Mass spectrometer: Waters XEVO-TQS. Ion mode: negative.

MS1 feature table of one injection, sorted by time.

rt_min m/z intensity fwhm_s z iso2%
13.32 192.827 5.7e5 24 - -
13.32 138.280 4.4e5 29 - -
13.32 208.704 4.0e5 21 - -
13.37 141.033 1.3e6 24 - -
13.37 196.796 1.3e6 21 - -
13.37 210.881 7.3e5 18 - -
13.37 197.244 5.8e5 29 - -
13.41 336.484 1.4e6 34 - -
13.41 336.804 1.4e6 47 - -
13.41 220.932 1.3e6 18 - -
13.41 106.141 6.3e5 21 - -
13.41 98.202 5.6e5 18 - -
13.41 121.890 5.3e5 26 - -
13.41 106.077 5.2e5 32 - -
13.46 95.128 2.4e6 13 - -
13.46 154.798 2.0e6 11 - -
13.46 155.118 1.2e6 18 - -
13.46 154.478 6.5e5 24 - -
13.46 195.516 6.4e5 18 - -
13.46 216.450 6.3e5 24 - -
13.50 172.980 3.7e6 11 - -
13.50 173.044 3.2e6 13 - -
13.50 216.963 2.7e6 18 - -
13.50 197.116 1.8e6 32 - -
13.50 154.734 1.4e6 16 - -
13.50 65.933 1.3e6 21 - -
13.50 140.585 1.2e6 26 - -
13.50 58.442 1.0e6 45 - -
13.50 174.069 6.5e5 37 - -
13.50 220.996 4.5e5 21 - -
13.54 194.619 1.9e6 24 - -
13.54 194.555 1.8e6 16 - -
13.54 82.964 8.8e5 40 - -
13.54 234.952 8.6e5 34 - -
13.54 208.896 8.3e5 29 - -
13.54 201.022 7.3e5 42 - -
13.54 118.625 6.6e5 18 - -
13.54 202.878 6.3e5 26 - -
13.54 121.186 4.8e5 26 - -
13.54 386.672 4.7e5 18 - -
13.59 216.771 1.9e6 13 - -
13.59 232.647 1.7e6 50 - -
13.59 232.455 1.5e6 21 - -
13.59 336.932 1.1e6 24 - -
13.59 140.841 9.8e5 50 - -
13.59 173.428 8.4e5 8 - -
13.59 156.975 6.8e5 37 - -
13.63 140.969 1.6e6 26 - -
13.63 155.246 1.5e6 40 - -
13.63 304.732 7.8e5 16 - -
13.63 132.838 7.0e5 45 - -
13.63 336.420 6.6e5 34 - -
13.63 211.137 6.2e5 32 - -
13.63 234.824 5.4e5 18 - -
13.68 117.025 2.8e6 11 - -
13.68 216.899 1.8e6 50 - -
13.68 133.030 1.3e6 24 - -
13.68 336.868 1.1e6 37 - -
13.68 221.124 1.1e6 26 - -
13.68 118.817 8.9e5 11 - -
13.68 255.118 7.2e5 42 - -
13.68 118.753 6.8e5 63 - -
13.68 140.457 6.3e5 58 - -
13.68 208.768 4.1e5 21 - -
13.72 217.027 2.5e6 24 - -
13.72 173.300 2.3e6 18 - -
13.72 255.182 7.0e5 16 - -
13.72 196.668 6.4e5 50 - -
13.72 274.003 5.2e5 18 - -
13.76 117.089 3.1e6 21 - -
13.76 117.217 2.7e6 34 - -
13.76 194.748 1.3e6 29 - -
13.76 266.897 9.8e5 42 - -
13.76 195.260 8.8e5 26 - -
13.76 141.353 8.4e5 47 - -
13.76 116.448 6.9e5 16 - -
13.76 196.796 6.4e5 16 - -
13.81 94.872 3.2e6 21 - -
13.81 116.833 2.5e6 21 - -
13.81 116.576 2.4e6 11 - -
13.81 94.552 1.8e6 16 - -
13.81 304.796 1.6e6 21 - -
13.81 194.363 9.2e5 24 - -
13.81 336.612 7.7e5 47 - -
13.81 165.234 6.3e5 16 - -
13.81 167.987 4.5e5 29 - -
13.85 167.090 2.2e6 26 - -
13.85 133.158 1.5e6 26 - -
13.85 117.345 1.0e6 53 - -
13.85 337.124 7.8e5 42 - -
13.85 174.581 7.6e5 26 - -
13.85 286.423 7.3e5 29 - -
13.90 155.310 1.2e6 13 - -
13.90 234.760 8.8e5 21 - -
13.90 174.709 6.3e5 26 - -
13.90 256.718 6.0e5 37 - -
13.94 282.902 7.2e5 11 - -
13.98 154.862 2.2e6 16 - -
13.98 172.468 1.9e6 13 - -
13.98 174.837 1.2e6 18 - -
13.98 174.645 9.6e5 32 - -
13.98 221.316 6.1e5 21 - -
13.98 156.911 5.5e5 24 - -
13.98 305.180 4.9e5 16 - -
13.98 83.156 4.6e5 18 - -
14.03 141.225 1.1e6 29 - -
14.03 209.088 8.7e5 32 - -
14.03 304.988 7.7e5 29 - -
14.03 256.975 5.5e5 37 - -
14.03 73.232 4.6e5 26 - -
14.07 166.962 2.3e6 42 - -
14.07 255.182 9.4e5 21 - -
14.12 217.347 1.2e6 32 - -
14.12 100.122 6.3e5 24 - -
14.12 220.804 5.1e5 26 - -
14.16 172.980 3.3e6 13 - -
14.16 196.924 3.2e6 13 - -
14.16 94.488 1.7e6 26 - -
14.16 336.676 1.4e6 13 - -
14.16 336.356 5.9e5 42 - -
14.16 211.201 5.6e5 21 - -
14.20 173.044 3.8e6 26 - -
14.20 175.157 1.4e6 26 - -
14.20 156.655 7.8e5 32 - -
14.20 173.941 7.6e5 40 - -
14.20 140.521 6.3e5 29 - -
14.20 118.625 4.5e5 21 - -
14.25 195.260 1.9e6 18 - -
14.25 140.777 1.8e6 18 - -
14.25 197.308 8.2e5 40 - -
14.25 200.829 7.1e5 53 - -
14.25 196.092 6.6e5 16 - -
14.25 304.860 6.6e5 24 - -
14.25 221.188 6.1e5 21 - -
14.25 266.833 5.8e5 13 - -
14.25 386.992 4.7e5 26 - -
14.29 164.978 9.7e5 16 - -
14.29 292.377 9.6e5 16 - -
14.29 116.448 9.0e5 11 - -
14.33 141.097 1.7e6 8 - -
14.33 173.428 1.2e6 26 - -
14.33 200.509 6.1e5 21 - -
14.38 140.713 1.7e6 21 - -
14.38 194.427 1.1e6 18 - -
14.38 156.975 1.1e6 18 - -
14.38 174.069 9.8e5 29 - -
14.38 288.984 7.2e5 26 - -
14.38 313.054 6.7e5 21 - -
14.38 174.517 6.1e5 16 - -
14.38 336.420 6.0e5 37 - -
14.42 167.282 1.5e6 45 - -
14.42 174.709 1.4e6 13 - -
14.42 232.583 1.3e6 13 - -
14.42 305.116 9.2e5 37 - -
14.42 106.269 3.9e5 24 - -
14.47 116.769 2.7e6 21 - -
14.47 116.833 1.9e6 29 - -
14.47 116.704 1.8e6 29 - -
14.47 217.219 1.6e6 16 - -
14.47 116.384 7.2e5 32 - -
14.51 217.155 1.4e6 45 - -
14.51 155.310 1.2e6 24 - -
14.51 292.505 8.5e5 16 - -
14.55 210.945 1.1e6 24 - -
14.55 154.478 5.8e5 37 - -
14.55 160.816 5.8e5 26 - -
14.60 173.364 1.5e6 45 - -
14.60 141.289 1.5e6 16 - -
14.60 175.221 1.0e6 18 - -
14.60 94.424 7.7e5 34 - -
14.60 123.875 5.0e5 24 - -
14.64 173.300 2.5e6 24 - -
14.64 133.927 1.3e6 16 - -
14.64 174.837 9.4e5 24 - -
14.69 166.962 2.6e6 16 - -
14.69 217.091 2.3e6 18 - -
14.69 166.578 2.2e6 66 - -
14.69 216.707 1.6e6 11 - -
14.69 173.685 1.5e6 18 - -
14.69 117.217 1.5e6 82 - -
14.69 217.283 1.4e6 11 - -
14.69 233.096 1.0e6 76 - -
14.73 116.897 2.5e6 8 - -
14.73 232.775 2.0e6 16 - -
14.73 233.031 1.9e6 45 - -
14.73 166.770 1.9e6 32 - -
14.73 119.201 9.2e5 18 - -
14.73 232.519 8.2e5 69 - -
14.77 232.839 2.0e6 24 - -
14.77 233.160 1.6e6 16 - -
14.77 174.005 1.2e6 11 - -
14.77 232.967 1.2e6 32 - -
14.77 179.190 9.6e5 40 - -
14.82 232.583 1.2e6 32 - -
14.82 264.913 1.2e6 13 - -
14.82 158.639 1.0e6 26 - -
14.86 311.005 4.4e6 11 - -
14.86 310.877 4.2e6 11 - -
14.86 339.941 4.2e6 11 - -
14.86 255.310 4.2e6 11 - -
14.86 255.246 3.6e6 13 - -
14.86 255.438 3.5e6 11 - -
14.86 255.374 3.0e6 13 - -
14.86 255.054 2.6e6 18 - -
14.86 254.798 2.3e6 18 - -
14.86 195.068 2.2e6 32 - -
14.86 178.870 1.6e6 26 - -
14.86 254.734 1.4e6 13 - -
14.86 179.062 1.4e6 29 - -
14.86 292.697 1.2e6 21 - -
14.86 292.825 1.2e6 29 - -
14.86 310.557 1.2e6 13 - -
14.86 293.081 1.2e6 40 - -
14.86 173.621 1.1e6 18 - -
14.86 293.017 1.1e6 24 - -
14.86 178.806 9.8e5 37 - -
14.91 284.438 3.2e6 16 - -
14.91 154.798 2.4e6 55 - -
14.91 166.450 1.4e6 16 - -
14.91 337.060 1.3e6 16 - -
14.91 306.780 1.2e6 18 - -
14.91 195.260 1.1e6 40 - -
14.91 173.877 9.9e5 32 - -
14.91 337.188 9.8e5 16 - -
14.91 157.167 9.1e5 42 - -
14.91 166.514 8.7e5 34 - -
14.95 172.404 3.2e6 32 - -
14.95 154.734 2.4e6 32 - -
14.95 194.619 2.2e6 34 - -
14.95 154.990 2.0e6 42 - -
14.95 166.898 1.4e6 40 - -
14.95 320.800 1.3e6 18 - -
14.95 232.455 1.2e6 29 - -
14.95 221.060 1.1e6 40 - -
14.95 287.127 7.5e5 21 - -
14.99 173.044 4.2e6 37 - -
14.99 172.980 3.8e6 45 - -
14.99 172.596 3.1e6 55 - -
14.99 194.876 2.9e6 29 - -
14.99 194.684 2.2e6 32 - -
14.99 154.926 2.1e6 24 - -
14.99 172.468 2.1e6 47 - -
14.99 166.706 2.0e6 40 - -
14.99 194.748 1.9e6 29 - -
14.99 292.953 1.3e6 29 - -
14.99 232.903 1.3e6 18 - -
14.99 169.203 6.1e5 21 - -
15.04 173.172 4.3e6 16 - -
15.04 173.236 3.9e6 24 - -
15.04 172.788 3.8e6 42 - -
15.04 194.940 3.5e6 26 - -
15.04 172.660 3.3e6 63 - -
15.04 195.004 3.1e6 13 - -
15.04 117.025 2.2e6 61 - -
15.04 114.720 2.2e6 13 - -
15.04 196.604 2.1e6 24 - -
15.04 154.862 1.9e6 53 - -
15.04 155.118 1.7e6 47 - -
15.04 154.606 1.6e6 55 - -
15.04 167.218 1.5e6 40 - -
15.04 221.188 8.9e5 24 - -
15.04 272.851 6.8e5 13 - -
15.08 172.724 4.3e6 26 - -
15.08 172.852 3.5e6 26 - -
15.08 167.090 2.7e6 18 - -
15.08 194.812 2.5e6 18 - -
15.08 197.052 2.5e6 53 - -
15.08 196.796 2.3e6 40 - -
15.08 195.132 2.3e6 18 - -
15.08 155.182 2.2e6 29 - -
15.08 194.491 2.1e6 16 - -
15.08 167.154 2.0e6 40 - -
15.08 194.555 1.6e6 47 - -
15.08 221.252 1.0e6 26 - -
15.08 300.571 9.3e5 34 - -
15.08 210.817 6.8e5 13 - -
15.13 173.108 4.0e6 32 - -
15.13 94.744 3.8e6 29 - -
15.13 172.532 2.7e6 50 - -
15.13 195.196 2.0e6 53 - -
15.13 240.650 1.2e6 29 - -
15.13 194.363 1.1e6 42 - -
15.17 155.054 2.1e6 29 - -
15.17 155.246 1.8e6 42 - -
15.17 154.478 1.7e6 21 - -
15.17 154.542 1.6e6 26 - -
15.17 118.881 1.4e6 32 - -
15.21 449.981 1.9e6 21 - -
15.21 196.476 1.5e6 34 - -
15.21 118.561 1.2e6 34 - -
15.21 157.103 1.1e6 26 - -
15.21 450.494 8.8e5 40 - -
15.21 450.878 6.4e5 32 - -
15.21 169.011 5.4e5 21 - -
15.26 450.109 2.1e6 13 - -
15.26 116.897 1.8e6 32 - -
15.26 450.173 1.6e6 11 - -
15.26 225.093 1.3e6 18 - -
15.26 118.625 8.7e5 37 - -
15.26 197.372 8.6e5 29 - -
15.30 94.936 4.2e6 61 - -
15.30 449.917 1.3e6 24 - -
15.30 160.944 1.1e6 34 - -
15.30 117.281 6.1e5 18 - -
15.30 310.941 5.6e5 16 - -
15.34 95.192 3.7e6 16 - -
15.34 58.442 1.4e6 18 - -
15.34 196.412 1.1e6 18 - -
15.34 233.160 9.9e5 24 - -
15.39 154.670 3.2e6 34 - -
15.39 197.308 1.6e6 58 - -
15.39 266.897 1.1e6 16 - -
15.39 76.625 1.1e6 26 - -
15.39 196.540 1.1e6 69 - -
15.43 95.256 3.3e6 21 - -
15.43 95.320 1.8e6 37 - -
15.43 135.847 1.5e6 11 - -
15.43 141.161 1.4e6 47 - -
15.43 267.089 1.3e6 21 - -
15.43 178.742 1.0e6 21 - -
15.43 77.201 9.1e5 29 - -
15.43 269.458 5.1e5 24 - -
15.48 174.837 1.1e6 40 - -
15.48 220.996 1.0e6 24 - -
15.52 196.732 1.6e6 34 - -
15.52 119.329 9.7e5 50 - -
15.52 160.752 7.5e5 32 - -
15.56 425.208 1.1e6 21 - -
15.56 284.118 8.5e5 21 - -
15.61 76.881 1.3e6 24 - -
15.61 179.062 7.5e5 18 - -
15.65 159.216 1.1e6 16 - -
15.70 284.566 1.1e6 24 - -
15.70 197.372 7.9e5 21 - -
15.74 266.769 1.0e6 40 - -
15.74 283.990 9.8e5 47 - -
15.74 59.850 7.6e5 26 - -
15.78 114.912 2.8e6 13 - -
15.78 267.346 1.3e6 37 - -
15.78 255.630 9.6e5 21 - -
15.78 198.845 9.3e5 18 - -
15.78 248.780 9.0e5 18 - -
15.83 114.656 1.7e6 45 - -
15.83 60.171 8.7e5 32 - -
15.83 118.497 7.1e5 21 - -
15.87 114.464 1.1e6 21 - -
15.87 114.400 1.0e6 26 - -
15.87 398.131 5.7e5 16 - -
15.87 337.124 4.9e5 18 - -
15.92 169.267 1.2e6 13 - -
15.92 248.716 8.1e5 40 - -
15.96 220.740 1.0e6 32 - -
16.00 161.008 1.4e6 21 - -
16.00 158.768 1.1e6 24 - -
16.00 248.972 1.0e6 42 - -
16.00 59.402 8.7e5 34 - -
16.05 185.016 8.5e5 21 - -
16.05 123.875 7.4e5 32 - -
16.09 158.703 1.4e6 24 - -
16.09 425.080 8.8e5 13 - -
16.18 115.232 1.6e6 32 - -
16.18 248.652 1.1e6 29 - -
16.27 114.528 1.5e6 53 - -
16.27 115.296 1.4e6 13 - -
16.35 114.784 2.3e6 16 - -
16.35 168.819 2.0e6 26 - -
16.40 174.901 3.9e6 26 - -
16.40 174.965 3.0e6 18 - -
16.40 115.040 2.9e6 55 - -
16.40 158.960 2.5e6 13 - -
16.44 274.836 3.9e6 11 - -
16.44 258.639 3.7e6 18 - -
16.44 220.804 3.0e6 16 - -
16.49 257.807 4.3e6 95 - -
16.49 310.493 4.3e6 95 - -
16.49 235.208 4.3e6 55 - -
16.49 155.310 4.3e6 24 - -
16.49 77.265 4.2e6 47 - -
16.49 257.551 3.9e6 45 - -
16.49 233.736 3.7e6 74 - -
16.49 174.773 3.5e6 40 - -
16.49 170.740 3.3e6 24 - -
16.49 310.429 3.2e6 29 - -
16.49 340.133 3.1e6 18 - -
16.49 235.272 3.0e6 37 - -
16.49 241.994 2.8e6 18 - -
16.49 278.741 2.7e6 18 - -
16.49 168.755 2.7e6 16 - -
16.49 340.453 2.6e6 24 - -
16.49 280.597 2.6e6 13 - -
16.53 258.831 4.4e6 90 - -
16.53 197.372 4.4e6 103 - -
16.53 258.575 4.3e6 21 - -
16.53 119.329 4.2e6 32 - -
16.53 257.743 4.1e6 53 - -
16.53 293.529 4.0e6 82 - -
16.53 258.127 4.0e6 79 - -
16.53 279.061 4.0e6 24 - -
16.53 278.869 3.9e6 42 - -
16.53 198.717 3.7e6 76 - -
